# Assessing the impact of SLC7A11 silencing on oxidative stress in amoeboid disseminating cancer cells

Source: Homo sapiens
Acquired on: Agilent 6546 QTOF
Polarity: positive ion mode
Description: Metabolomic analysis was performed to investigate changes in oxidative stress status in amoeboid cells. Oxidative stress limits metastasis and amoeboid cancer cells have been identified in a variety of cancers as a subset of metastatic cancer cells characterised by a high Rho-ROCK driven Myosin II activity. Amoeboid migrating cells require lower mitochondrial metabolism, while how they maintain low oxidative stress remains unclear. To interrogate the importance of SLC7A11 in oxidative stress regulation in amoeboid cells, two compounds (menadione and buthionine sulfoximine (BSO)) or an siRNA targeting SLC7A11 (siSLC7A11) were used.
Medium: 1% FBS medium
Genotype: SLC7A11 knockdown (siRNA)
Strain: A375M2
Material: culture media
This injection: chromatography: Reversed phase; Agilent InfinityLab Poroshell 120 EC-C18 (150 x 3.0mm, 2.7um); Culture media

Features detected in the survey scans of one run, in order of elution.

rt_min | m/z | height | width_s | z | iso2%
6.70 | 741.183 | 6.1e3 | 14 | - | -
6.70 | 1050.232 | 6.0e3 | 23 | - | -
6.72 | 157.096 | 1.9e4 | 8 | - | -
6.72 | 123.067 | 1.9e4 | 5 | - | -
6.72 | 108.043 | 1.8e4 | 20 | - | -
6.72 | 213.085 | 1.7e4 | 11 | - | -
6.72 | 540.157 | 1.2e4 | 10 | 1 | -
6.72 | 207.122 | 1.1e4 | 8 | - | -
6.72 | 105.044 | 1.1e4 | 5 | - | -
6.72 | 112.038 | 1.1e4 | 20 | - | -
6.72 | 107.072 | 1.1e4 | 5 | - | -
6.72 | 445.005 | 9.9e3 | 10 | - | -
6.72 | 137.046 | 9.7e3 | 5 | - | -
6.72 | 122.059 | 8.9e3 | 6 | - | -
6.72 | 138.054 | 6.3e3 | 30 | - | -
6.74 | 229.153 | 4.4e4 | 8 | 1 | -
6.74 | 603.165 | 1.5e4 | 33 | 1 | -
6.74 | 253.077 | 1.3e4 | 12 | - | -
6.74 | 107.059 | 8.1e3 | 9 | - | -
6.74 | 110.034 | 7.4e3 | 4 | - | -
6.74 | 153.081 | 7.1e3 | 6 | - | -
6.74 | 135.054 | 6.7e3 | 10 | - | -
6.74 | 284.129 | 6.2e3 | 6 | - | -
6.75 | 241.153 | 2.5e4 | 25 | 1 | -
6.75 | 111.054 | 1.9e4 | 11 | - | -
6.75 | 139.049 | 1.4e4 | 9 | - | -
6.75 | 304.184 | 1.3e4 | 5 | - | -
6.75 | 574.218 | 1.0e4 | 10 | 1 | -
6.75 | 138.101 | 9.9e3 | 10 | - | -
6.75 | 202.179 | 9.2e3 | 6 | - | -
6.75 | 766.145 | 7.8e3 | 8 | 1 | -
6.75 | 313.221 | 6.9e3 | 4 | - | -
6.77 | 164.080 | 2.9e4 | 9 | 1 | -
6.77 | 120.055 | 2.2e4 | 10 | - | -
6.77 | 108.055 | 2.1e4 | 10 | - | -
6.77 | 263.112 | 1.1e4 | 11 | - | -
6.77 | 590.184 | 9.7e3 | 7 | - | -
6.77 | 155.068 | 6.7e3 | 9 | - | -
6.77 | 705.959 | 5.9e3 | 6 | - | -
6.79 | 204.133 | 2.3e4 | 4 | - | -
6.79 | 495.032 | 1.9e4 | 8 | 1 | -
6.79 | 517.013 | 6.8e3 | 7 | - | -
6.79 | 218.090 | 6.2e3 | 8 | - | -
6.80 | 514.074 | 1.5e4 | 5 | - | -
6.80 | 112.086 | 9.7e3 | 13 | - | -
6.80 | 498.107 | 9.1e3 | 4 | - | -
6.80 | 602.260 | 7.9e3 | 5 | - | -
6.80 | 593.260 | 7.8e3 | 5 | - | -
6.80 | 319.071 | 7.2e3 | 8 | - | -
6.80 | 609.226 | 7.2e3 | 4 | - | -
6.80 | 304.135 | 6.6e3 | 6 | - | -
6.80 | 536.057 | 6.4e3 | 4 | - | -
6.82 | 256.175 | 3.1e4 | 6 | 1 | -
6.82 | 158.091 | 3.1e4 | 6 | - | -
6.82 | 175.117 | 2.1e4 | 6 | - | -
6.82 | 325.086 | 1.8e4 | 8 | 1 | -
6.82 | 344.128 | 1.5e4 | 5 | - | -
6.82 | 116.070 | 1.5e4 | 6 | - | -
6.82 | 142.085 | 1.5e4 | 7 | - | -
6.82 | 174.110 | 1.4e4 | 6 | - | -
6.82 | 224.101 | 1.2e4 | 6 | - | -
6.82 | 254.159 | 1.1e4 | 6 | - | -
6.82 | 169.132 | 1.0e4 | 5 | - | -
6.82 | 240.132 | 7.2e3 | 6 | - | -
6.82 | 155.117 | 6.2e3 | 5 | - | -
6.84 | 258.143 | 2.8e4 | 7 | 1 | -
6.84 | 213.121 | 1.4e4 | 6 | - | -
6.84 | 196.124 | 9.5e3 | 7 | - | -
6.84 | 114.101 | 9.1e3 | 7 | - | -
6.84 | 174.121 | 7.8e3 | 9 | - | -
6.84 | 450.162 | 7.7e3 | 12 | - | -
6.85 | 170.047 | 1.6e4 | 9 | - | -
6.85 | 301.074 | 1.1e4 | 6 | - | -
6.85 | 768.347 | 1.0e4 | 5 | - | -
6.85 | 200.075 | 9.7e3 | 16 | - | -
6.85 | 454.216 | 8.5e3 | 7 | - | -
6.85 | 308.064 | 6.6e3 | 9 | - | -
6.85 | 384.141 | 6.2e3 | 6 | - | -
6.85 | 438.240 | 5.9e3 | 5 | - | -
6.87 | 220.933 | 3.7e4 | 8 | - | -
6.87 | 412.861 | 2.4e4 | 7 | - | -
6.87 | 216.053 | 2.3e4 | 11 | - | -
6.87 | 367.992 | 2.3e4 | 7 | 1 | -
6.87 | 285.164 | 2.2e4 | 7 | 1 | 19
6.87 | 154.083 | 1.9e4 | 5 | - | -
6.87 | 499.085 | 1.8e4 | 7 | 1 | -
6.87 | 242.915 | 1.7e4 | 7 | - | -
6.87 | 176.064 | 1.7e4 | 7 | - | -
6.87 | 330.032 | 1.1e4 | 12 | 1 | -
6.87 | 237.083 | 1.0e4 | 6 | - | -
6.87 | 383.958 | 1.0e4 | 7 | - | -
6.87 | 202.923 | 9.8e3 | 8 | - | -
6.87 | 434.843 | 9.7e3 | 9 | - | -
6.87 | 396.895 | 9.7e3 | 10 | - | -
6.87 | 352.014 | 9.4e3 | 6 | - | -
6.87 | 418.876 | 8.9e3 | 7 | - | -
6.87 | 440.858 | 7.6e3 | 6 | - | -
6.87 | 463.115 | 7.4e3 | 8 | - | -
6.87 | 456.824 | 7.0e3 | 6 | - | -
6.87 | 389.973 | 6.9e3 | 6 | - | -
6.87 | 610.804 | 6.7e3 | 8 | - | -
6.87 | 307.145 | 6.4e3 | 7 | - | -
6.87 | 588.823 | 6.4e3 | 8 | - | -
6.87 | 543.953 | 6.1e3 | 8 | - | -
6.89 | 193.096 | 4.2e4 | 9 | 1 | -
6.89 | 267.143 | 3.1e4 | 6 | 1 | -
6.89 | 416.257 | 1.7e4 | 7 | 1 | 27
6.89 | 477.104 | 1.4e4 | 7 | 1 | -
6.89 | 137.044 | 8.6e3 | 7 | - | -
6.89 | 153.021 | 7.1e3 | 7 | - | -
6.89 | 463.144 | 6.3e3 | 9 | - | -
6.90 | 285.103 | 3.4e4 | 6 | 1 | -
6.90 | 204.133 | 2.1e4 | 4 | - | -
6.90 | 607.985 | 9.3e3 | 7 | - | -
6.90 | 316.134 | 8.7e3 | 8 | - | -
6.90 | 495.116 | 7.0e3 | 6 | - | -
6.90 | 623.947 | 6.9e3 | 8 | - | -
6.90 | 312.103 | 6.7e3 | 5 | - | -
6.90 | 799.910 | 6.1e3 | 6 | - | -
6.90 | 339.103 | 5.9e3 | 6 | - | -
6.92 | 112.050 | 3.5e4 | 4 | - | -
6.92 | 410.039 | 2.9e4 | 8 | 1 | 12
6.92 | 449.161 | 1.9e4 | 8 | - | -
6.92 | 204.061 | 1.6e4 | 6 | - | -
6.92 | 290.121 | 1.2e4 | 5 | - | -
6.92 | 482.213 | 1.2e4 | 5 | - | -
6.92 | 535.117 | 1.1e4 | 8 | - | -
6.92 | 113.070 | 1.1e4 | 8 | - | -
6.92 | 607.980 | 8.2e3 | 8 | - | -
6.92 | 777.928 | 7.1e3 | 9 | - | -
6.92 | 761.962 | 6.2e3 | 8 | - | -
6.92 | 973.051 | 5.9e3 | 4 | - | -
6.94 | 107.048 | 4.3e4 | 5 | - | -
6.94 | 105.044 | 3.5e4 | 5 | - | -
6.94 | 118.064 | 3.2e4 | 5 | - | -
6.94 | 103.053 | 2.7e4 | 5 | - | -
6.94 | 137.058 | 2.5e4 | 5 | - | -
6.94 | 351.120 | 2.1e4 | 5 | - | -
6.94 | 427.179 | 2.1e4 | 7 | - | -
6.94 | 395.989 | 1.8e4 | 6 | - | -
6.94 | 601.966 | 1.6e4 | 8 | 1 | -
6.94 | 586.001 | 1.6e4 | 8 | 1 | 21
6.94 | 753.124 | 1.4e4 | 5 | - | -
6.94 | 288.105 | 1.1e4 | 7 | - | -
6.94 | 585.095 | 1.0e4 | 4 | - | -
6.94 | 260.195 | 1.0e4 | 5 | - | -
6.94 | 117.056 | 9.5e3 | 5 | - | -
6.94 | 302.121 | 8.8e3 | 6 | - | -
6.94 | 306.115 | 8.3e3 | 6 | - | -
6.94 | 426.004 | 7.1e3 | 7 | - | -
6.94 | 945.051 | 6.2e3 | 7 | - | -
6.95 | 247.073 | 4.4e4 | 7 | 1 | -
6.95 | 276.142 | 3.8e4 | 14 | 1 | -
6.95 | 201.068 | 2.8e4 | 6 | - | -
6.95 | 579.985 | 2.8e4 | 7 | 1 | 17
6.95 | 404.023 | 2.5e4 | 8 | 1 | 16
6.95 | 320.071 | 2.2e4 | 6 | 1 | -
6.95 | 122.026 | 2.1e4 | 7 | - | -
6.95 | 151.982 | 1.7e4 | 7 | - | -
6.95 | 126.000 | 1.6e4 | 7 | - | -
6.95 | 769.091 | 1.6e4 | 5 | 1 | -
6.95 | 120.010 | 1.6e4 | 6 | - | -
6.95 | 277.029 | 1.3e4 | 7 | - | -
6.95 | 731.143 | 1.2e4 | 6 | - | -
6.95 | 775.106 | 1.2e4 | 5 | 1 | -
6.95 | 929.087 | 9.8e3 | 6 | 1 | -
6.95 | 100.021 | 9.8e3 | 7 | - | -
6.95 | 524.188 | 9.6e3 | 6 | - | -
6.95 | 564.011 | 8.8e3 | 7 | - | -
6.95 | 108.080 | 8.5e3 | 5 | - | -
6.95 | 951.069 | 8.5e3 | 6 | - | -
6.95 | 217.062 | 7.9e3 | 8 | - | -
6.95 | 491.142 | 7.6e3 | 5 | - | -
6.95 | 755.944 | 7.0e3 | 7 | - | -
6.95 | 791.072 | 6.8e3 | 5 | - | -
6.95 | 230.137 | 6.0e3 | 20 | - | -
6.97 | 330.200 | 4.0e4 | 5 | 1 | -
6.97 | 332.190 | 1.7e4 | 10 | - | -
6.97 | 215.101 | 1.2e4 | 5 | - | -
6.97 | 357.185 | 7.7e3 | 5 | - | -
6.97 | 136.061 | 7.4e3 | 5 | - | -
6.99 | 675.137 | 2.5e4 | 6 | 1 | -
6.99 | 210.103 | 2.1e4 | 10 | - | -
6.99 | 659.168 | 1.3e4 | 7 | 1 | -
6.99 | 851.099 | 1.3e4 | 5 | - | -
6.99 | 681.151 | 9.1e3 | 9 | - | -
6.99 | 857.113 | 7.6e3 | 6 | - | -
6.99 | 697.119 | 7.1e3 | 8 | - | -
6.99 | 873.078 | 6.1e3 | 8 | - | -
7.00 | 182.043 | 3.1e4 | 7 | 1 | -
7.00 | 254.111 | 3.0e4 | 7 | - | -
7.00 | 441.162 | 1.9e4 | 19 | 1 | -
7.00 | 249.052 | 1.1e4 | 7 | - | -
7.00 | 244.127 | 9.5e3 | 6 | - | -
7.00 | 543.237 | 9.1e3 | 4 | - | -
7.00 | 124.036 | 8.1e3 | 11 | - | -
7.00 | 250.102 | 7.2e3 | 8 | - | -
7.00 | 152.031 | 7.1e3 | 11 | - | -
7.02 | 304.148 | 4.4e4 | 7 | 1 | -
7.02 | 277.077 | 4.1e4 | 12 | 1 | -
